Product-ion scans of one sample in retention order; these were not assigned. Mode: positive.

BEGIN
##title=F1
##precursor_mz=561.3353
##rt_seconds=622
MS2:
102.128 | 7.4
166.094 | 6.2
249.024 | 4.7
282.274 | 6.9
308.807 | 4.4
308.873 | 4.2
311.236 | 6.4
384.837 | 6.2
411.279 | 4.9
515.319 | 21.1
516.329 | 5.1
558.410 | 4.9
559.384 | 100.0
559.512 | 49.9
END

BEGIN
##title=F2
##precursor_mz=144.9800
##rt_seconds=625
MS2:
121.966 | 100.0
131.959 | 16.7
144.982 | 16.4
END

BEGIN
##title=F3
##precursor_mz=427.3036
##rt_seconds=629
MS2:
90.975 | 3.9
115.959 | 3.7
151.108 | 4.2
169.190 | 4.4
190.904 | 3.9
229.001 | 5.2
258.888 | 5.4
305.119 | 4.2
311.298 | 5.4
324.212 | 5.0
336.319 | 5.2
407.292 | 4.2
425.285 | 4.0
427.300 | 100.0
END

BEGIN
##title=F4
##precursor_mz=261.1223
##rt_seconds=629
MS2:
90.975 | 100.0
161.101 | 65.0
208.882 | 65.0
245.089 | 40.0
END

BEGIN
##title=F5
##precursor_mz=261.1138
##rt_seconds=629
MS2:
125.973 | 81.8
126.971 | 57.6
162.074 | 48.5
189.040 | 96.9
193.004 | 90.9
227.886 | 100.0
228.895 | 78.8
238.877 | 54.5
256.954 | 54.5
259.166 | 66.7
END

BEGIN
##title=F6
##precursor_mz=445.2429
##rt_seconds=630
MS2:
93.069 | 3.6
159.018 | 3.9
190.989 | 3.9
243.938 | 4.3
274.875 | 4.5
311.302 | 4.6
326.132 | 3.6
339.887 | 3.7
341.195 | 4.7
382.148 | 3.6
399.247 | 4.7
443.292 | 10.3
443.332 | 13.1
445.243 | 100.0
END

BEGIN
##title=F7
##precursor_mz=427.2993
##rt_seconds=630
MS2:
90.979 | 12.4
107.968 | 6.1
132.968 | 5.5
165.011 | 6.7
220.934 | 7.0
222.120 | 6.5
262.075 | 6.8
269.836 | 7.0
309.277 | 4.8
311.293 | 20.5
324.298 | 4.8
341.306 | 4.9
425.143 | 7.8
427.304 | 100.0
END

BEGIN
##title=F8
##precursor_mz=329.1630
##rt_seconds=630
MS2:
90.976 | 100.0
133.087 | 41.2
158.040 | 37.6
165.109 | 34.1
188.881 | 35.3
222.948 | 40.0
282.885 | 70.6
284.165 | 37.6
287.898 | 36.5
297.268 | 41.2
297.758 | 45.9
306.259 | 35.3
308.899 | 35.3
327.367 | 70.6
END

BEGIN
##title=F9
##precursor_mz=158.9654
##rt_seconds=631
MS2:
90.977 | 100.0
97.972 | 6.9
106.994 | 25.6
107.995 | 6.6
113.958 | 5.2
115.981 | 28.0
124.998 | 4.9
129.980 | 4.7
131.994 | 6.6
133.992 | 13.5
135.920 | 4.7
141.946 | 5.5
149.986 | 6.6
END

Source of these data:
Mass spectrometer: maXis
Study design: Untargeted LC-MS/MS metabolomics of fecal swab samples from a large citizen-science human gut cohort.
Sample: run type: blank
Dataset: AmericanGut3K dataset
MassIVE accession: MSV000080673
